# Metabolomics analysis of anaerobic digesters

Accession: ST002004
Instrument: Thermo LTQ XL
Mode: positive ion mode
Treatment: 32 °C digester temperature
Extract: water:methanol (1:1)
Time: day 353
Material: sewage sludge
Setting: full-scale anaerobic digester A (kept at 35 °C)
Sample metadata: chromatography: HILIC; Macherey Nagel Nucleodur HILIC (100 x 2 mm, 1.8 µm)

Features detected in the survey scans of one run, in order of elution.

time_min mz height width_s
14.10 200.042 1.7e4 42
14.13 88.075 9.8e4 84
14.13 164.106 8.0e4 14
14.13 512.930 9.5e3 20
14.14 146.094 2.4e4 4
14.14 181.981 1.1e4 32
14.16 164.120 1.4e4 23
14.16 508.332 9.1e3 12
14.16 102.034 7.8e3 4
14.17 165.109 2.3e5 17
14.17 464.305 8.0e3 7
14.19 98.975 4.0e4 7
14.19 551.355 1.1e4 10
14.19 146.980 1.1e4 20
14.19 212.087 9.8e3 7
14.20 391.284 1.4e4 26
14.20 288.118 1.1e4 13
14.20 164.121 1.1e4 7
14.20 261.130 8.2e3 20
14.22 98.975 3.2e4 12
14.22 309.099 1.8e4 7
14.22 257.968 1.2e4 9
14.22 194.588 9.6e3 7
14.23 112.895 2.0e4 27
14.23 208.557 9.8e3 12
14.23 250.941 8.1e3 12
14.25 287.117 8.0e4 17
14.28 420.280 9.1e3 7
14.29 200.018 3.1e4 25
14.29 105.042 2.1e4 5
14.31 120.966 1.5e5 25
14.31 139.987 9.8e3 6
14.32 261.047 1.3e4 4
14.32 168.123 8.3e3 9
14.34 172.907 8.8e3 11
14.34 370.295 7.7e3 7
14.35 184.045 2.6e5 4
14.35 98.975 3.3e4 12
14.35 60.063 2.5e4 18
14.35 200.008 1.0e4 7
14.35 153.090 9.9e3 9
14.37 164.106 7.4e4 10
14.37 164.112 6.9e4 7
14.37 259.060 9.5e3 8
14.37 258.972 8.4e3 6
14.38 165.109 2.3e5 8
14.38 200.027 3.9e4 14
14.38 139.990 1.7e4 9
14.40 199.039 3.5e5 37
14.40 282.013 7.6e4 25
14.40 201.072 4.0e4 19
14.40 142.034 2.2e4 26
14.40 81.520 2.0e4 8
14.40 166.113 1.5e4 51
14.40 167.048 1.1e4 12
14.41 158.985 2.8e4 22
14.41 139.987 1.6e4 15
14.41 414.321 1.4e4 72
14.41 411.321 8.0e3 10
14.42 301.008 5.4e4 23
14.42 186.043 3.5e4 20
14.42 200.013 2.2e4 20
14.42 200.032 1.8e4 27
14.42 185.048 1.6e4 10
14.42 80.993 1.5e4 28
14.42 342.034 1.4e4 17
14.42 590.425 1.1e4 27
14.42 194.588 9.3e3 53
14.42 180.974 9.1e3 22
14.42 212.087 8.2e3 6
14.44 322.990 2.1e4 20
14.44 284.011 1.5e4 15
14.44 200.945 1.2e4 19
14.45 165.050 1.2e5 17
14.45 124.024 1.9e4 19
14.45 146.099 1.6e4 51
14.45 61.047 1.2e4 17
14.45 98.965 1.2e4 9
14.45 286.122 1.0e4 9
14.47 184.045 3.7e5 17
14.47 165.109 2.3e5 5
14.47 183.061 1.3e5 19
14.47 202.056 6.5e4 18
14.47 225.072 2.1e4 5
14.47 398.976 1.8e4 27
14.47 200.042 1.8e4 15
14.47 240.987 1.8e4 28
14.47 288.118 9.6e3 28
14.47 256.939 9.3e3 12
14.48 77.071 1.8e4 34
14.48 158.001 9.0e3 38
14.48 480.279 8.6e3 12
14.50 325.073 1.6e4 62
14.50 268.103 1.1e4 18
14.51 262.981 2.3e4 9
14.51 164.080 1.7e4 35
14.53 164.113 9.3e4 15
14.53 101.071 5.3e4 28
14.53 200.019 4.5e4 14
14.53 277.477 2.1e4 11
14.53 300.024 1.8e4 20
14.53 274.274 1.4e4 51
14.53 286.106 1.3e4 13
14.53 204.053 1.0e4 12
14.53 391.284 1.0e4 9
14.53 114.892 9.4e3 7
14.53 551.356 8.7e3 13
14.56 165.109 2.2e5 4
14.56 104.992 3.1e4 22
14.56 185.048 1.4e4 12
14.56 435.254 1.2e4 7
14.56 98.000 1.1e4 19
14.56 464.307 8.0e3 6
14.56 131.162 7.9e3 13
14.57 203.040 1.2e4 26
14.59 219.013 9.7e3 18
14.60 175.119 1.8e4 11
14.60 243.288 1.4e4 14
14.60 370.295 1.3e4 15
14.62 165.109 2.6e5 4
14.62 287.117 6.4e4 12
14.62 474.977 2.6e4 12
14.62 259.060 1.3e4 10
14.62 167.048 1.0e4 4
14.62 221.022 9.1e3 19
14.63 261.047 1.7e4 52
14.63 301.984 1.7e4 53
14.63 213.934 1.4e4 12
14.63 228.493 8.4e3 9
14.65 200.035 1.1e4 5
14.65 199.982 9.9e3 15
14.66 98.975 6.1e4 9
14.66 200.029 2.2e4 8
14.66 524.305 1.6e4 27
14.66 164.118 1.5e4 6
14.66 164.121 1.4e4 7
14.66 143.994 1.4e4 49
14.66 139.990 9.4e3 22
14.69 158.012 3.9e5 26
14.69 204.016 7.4e4 78
14.69 473.991 1.1e4 6
14.71 316.002 6.5e4 60
14.71 240.015 2.7e4 17
14.71 199.001 1.6e4 4
14.71 158.980 8.7e3 4
14.71 411.323 8.2e3 4
14.71 225.072 7.9e3 4
14.72 298.994 2.8e4 49
14.72 262.981 2.5e4 7
14.72 256.948 2.0e4 14
14.72 82.026 1.4e4 9
14.72 204.141 1.1e4 36
14.72 198.483 9.7e3 17
14.73 414.953 7.4e4 35
14.73 241.049 6.2e4 68
14.73 246.206 2.1e4 103
14.73 86.517 1.5e4 24
14.73 192.052 1.1e4 18
14.75 241.529 3.5e4 6
14.75 257.968 1.7e4 50
14.75 199.982 1.4e4 17
14.76 81.520 3.1e4 17
14.76 105.042 2.0e4 6
14.76 208.558 1.5e4 26
14.78 146.093 2.9e4 4
14.78 200.064 1.2e4 14
14.78 239.106 1.2e4 32
14.78 217.104 8.9e3 11
14.79 201.026 3.4e5 54
14.79 256.964 2.9e5 58
14.79 165.109 2.6e5 23
14.79 200.018 6.0e4 18
14.79 496.956 2.3e4 9
14.79 102.034 1.7e4 22
14.79 159.015 1.4e4 37
14.79 267.172 1.1e4 13
14.81 356.473 1.8e4 14
14.81 107.031 1.7e4 9
14.81 185.021 1.6e4 57
14.81 260.957 1.4e4 22
14.81 219.022 1.1e4 11
14.81 473.991 1.1e4 6
14.81 228.494 1.1e4 6
14.81 181.981 9.5e3 9
14.82 287.116 6.3e4 10
14.82 377.007 5.8e4 63
14.82 220.021 4.5e4 78
14.82 358.012 3.7e4 23
14.82 198.950 2.6e4 42
14.82 199.001 1.2e4 7
14.82 375.250 1.1e4 4
14.84 98.975 8.3e4 14
14.84 320.979 2.1e4 30
14.84 262.042 1.1e4 16
14.84 163.133 8.9e3 18
14.85 474.974 5.0e4 19
14.85 200.042 2.1e4 11
14.85 105.042 2.1e4 29
14.85 391.224 9.5e3 31
14.87 117.113 1.5e4 7
14.87 158.002 1.2e4 8
14.87 279.039 8.0e3 11
14.88 260.044 1.9e5 77
14.88 182.031 3.8e4 41
14.88 90.526 2.2e4 16
14.88 201.020 1.6e4 6
14.88 167.110 1.4e4 8
14.88 158.000 1.3e4 42
14.90 200.018 5.5e4 21
14.90 77.071 1.6e4 13
14.90 150.094 1.5e4 42
14.90 175.119 1.1e4 15
14.90 164.122 1.1e4 14
14.91 317.989 3.8e4 33
14.91 158.986 3.1e4 16
14.91 223.010 1.6e4 66
14.91 455.347 1.5e4 35
14.91 355.945 1.2e4 26
14.91 98.000 1.2e4 31
14.91 370.295 1.1e4 14
14.91 155.154 1.0e4 12
14.93 164.120 1.7e4 31
14.93 200.035 1.5e4 18
14.93 480.279 1.2e4 11
14.93 200.038 8.7e3 9
14.94 222.026 1.4e4 34
14.94 326.068 1.2e4 8
14.94 322.991 1.1e4 7
14.94 219.013 9.7e3 12
14.96 183.047 2.9e4 8
14.96 572.942 2.2e4 42
14.96 139.991 1.4e4 35
14.96 411.322 1.2e4 12
14.96 98.974 1.2e4 5
14.96 146.099 1.1e4 27
14.96 251.044 1.0e4 9
14.96 232.929 9.0e3 12
14.97 354.941 1.2e5 106
14.97 98.975 4.3e4 10
14.97 202.019 2.9e4 33
14.97 200.042 2.4e4 20
14.97 166.116 9.5e3 15
14.97 59.047 8.3e3 34
14.99 200.105 1.3e4 87
14.99 339.971 1.3e4 15
14.99 303.068 8.0e3 12
15.02 164.107 1.1e5 11
15.02 219.022 1.5e4 13
15.02 320.523 1.3e4 9
15.02 391.284 1.1e4 34
15.03 277.478 1.8e4 36
15.03 199.941 1.2e4 113
15.03 212.087 1.0e4 16
15.03 157.997 9.9e3 50
15.03 317.005 9.7e3 13
15.04 123.091 4.0e5 14
15.04 218.996 3.8e4 27
15.06 164.171 1.6e4 150
15.06 330.337 1.3e4 9
15.06 172.907 1.1e4 11
15.06 286.107 7.9e3 8
15.07 435.250 2.8e4 43
15.07 146.094 2.3e4 14
15.07 77.071 2.3e4 25
15.07 358.368 9.1e3 6
15.09 287.117 6.8e4 16
15.09 200.019 6.7e4 18
15.09 200.031 2.6e4 29
15.09 178.126 1.8e4 8
15.09 177.007 1.7e4 34
15.09 181.032 1.5e4 8
15.09 181.024 1.3e4 11
15.09 480.280 1.2e4 9
15.09 512.930 1.2e4 12
15.09 65.019 1.1e4 13
15.09 257.976 1.0e4 24
15.10 217.049 6.1e4 89
15.10 98.975 5.0e4 6
15.10 219.037 3.7e4 30
15.10 326.067 1.8e4 5
15.10 256.954 1.7e4 7
15.10 162.989 1.2e4 68
15.10 199.001 9.9e3 10
15.12 307.488 2.5e4 56
15.13 166.114 1.7e4 50
15.13 260.958 9.6e3 8
15.13 217.104 7.9e3 4
15.13 218.943 7.7e3 11
15.15 218.974 1.1e4 14
15.16 262.042 9.5e3 7
15.16 228.001 9.5e3 9
15.19 146.093 2.8e4 8
15.19 228.494 1.3e4 6
15.21 164.107 7.8e4 4
15.21 503.376 1.4e4 19
15.21 166.116 1.2e4 5
15.22 255.989 2.7e4 80
15.22 330.897 1.6e4 68
15.22 81.044 8.1e3 11
15.24 158.012 3.8e5 10
15.24 391.224 1.8e4 12
15.24 568.331 7.7e3 6
15.25 158.984 2.8e4 12
15.25 480.280 1.4e4 20
15.25 321.131 9.4e3 10
15.25 251.043 8.4e3 6
15.27 256.954 1.6e4 6
15.27 105.042 1.3e4 9
15.27 200.036 1.1e4 8
15.28 320.523 1.7e4 7
15.28 370.295 1.3e4 13
15.28 124.095 1.1e4 4
15.30 98.975 3.5e4 4
15.31 139.990 1.4e4 40
15.33 611.355 2.4e4 11
15.34 200.026 7.1e4 12
15.34 101.071 5.2e4 51
15.34 256.951 2.1e4 29
15.34 104.107 1.7e4 27
15.34 411.321 1.2e4 15
15.34 197.960 9.2e3 21
15.34 193.142 9.2e3 5
15.35 237.979 3.1e4 53
15.35 197.955 1.7e4 24
15.35 219.013 1.3e4 14
15.35 65.019 1.1e4 26
15.35 72.879 9.6e3 59
15.37 256.973 1.1e5 156
15.37 98.975 4.1e4 5
15.37 256.950 1.8e4 12
15.37 151.096 1.4e4 17
15.37 204.141 1.4e4 102
15.37 356.940 8.9e3 22
15.37 60.057 8.4e3 4
15.40 218.996 2.4e4 17
15.40 200.063 8.7e3 11
15.40 260.958 8.2e3 12
15.41 200.018 5.2e4 11
15.41 479.276 4.2e4 58
15.41 191.022 1.8e4 54
15.41 259.060 1.3e4 20
15.41 199.001 9.8e3 5
15.43 177.007 1.3e4 31
15.43 124.087 9.0e3 6
15.43 59.054 7.8e3 6
15.44 98.975 4.0e4 9
15.44 77.071 3.1e4 15
15.44 170.128 2.2e4 31
15.44 512.930 1.3e4 37
15.44 98.000 1.0e4 8
15.46 90.526 1.0e4 4
15.46 102.034 8.7e3 8
15.47 158.012 3.1e5 16
15.47 165.109 2.0e5 20
15.47 590.426 1.0e4 10
15.49 112.895 1.9e4 15
15.50 96.922 1.8e4 12
15.50 159.999 1.5e4 11
15.50 256.949 1.4e4 33
15.52 178.125 3.0e4 12
15.52 104.992 2.4e4 14
15.52 455.348 1.6e4 18
15.52 232.929 1.2e4 22
15.52 60.057 1.1e4 13
15.52 150.094 1.1e4 18
15.52 158.000 1.0e4 21
15.53 146.099 1.0e4 13
15.53 199.982 1.0e4 20
15.53 168.122 9.8e3 17
15.53 155.154 9.6e3 9
15.53 82.026 9.1e3 6
15.53 123.090 7.9e3 11
15.53 200.044 7.8e3 7
15.55 60.045 1.2e4 10
15.56 256.939 1.6e4 43
15.56 268.103 1.0e4 9
15.58 164.119 1.4e4 27
15.58 222.026 1.2e4 23
15.58 90.525 1.2e4 7
15.58 200.036 9.6e3 14
15.61 268.098 2.0e4 35
15.61 218.997 1.7e4 8
15.61 572.942 1.3e4 20
15.62 164.107 7.7e4 8
15.62 200.019 5.6e4 13
15.62 200.027 5.3e4 25
15.62 104.107 1.6e4 21
15.64 146.094 1.8e4 12
15.64 164.140 1.5e4 37
15.64 200.064 1.0e4 10
15.64 143.994 9.7e3 17
15.65 242.087 2.1e4 16
15.65 274.274 1.6e4 14
15.65 193.143 1.2e4 16
15.65 258.971 1.1e4 12
15.65 107.031 1.1e4 7
15.65 98.965 9.3e3 5
15.66 138.938 2.3e4 13
15.68 199.039 2.9e5 65
15.68 117.114 1.5e4 14
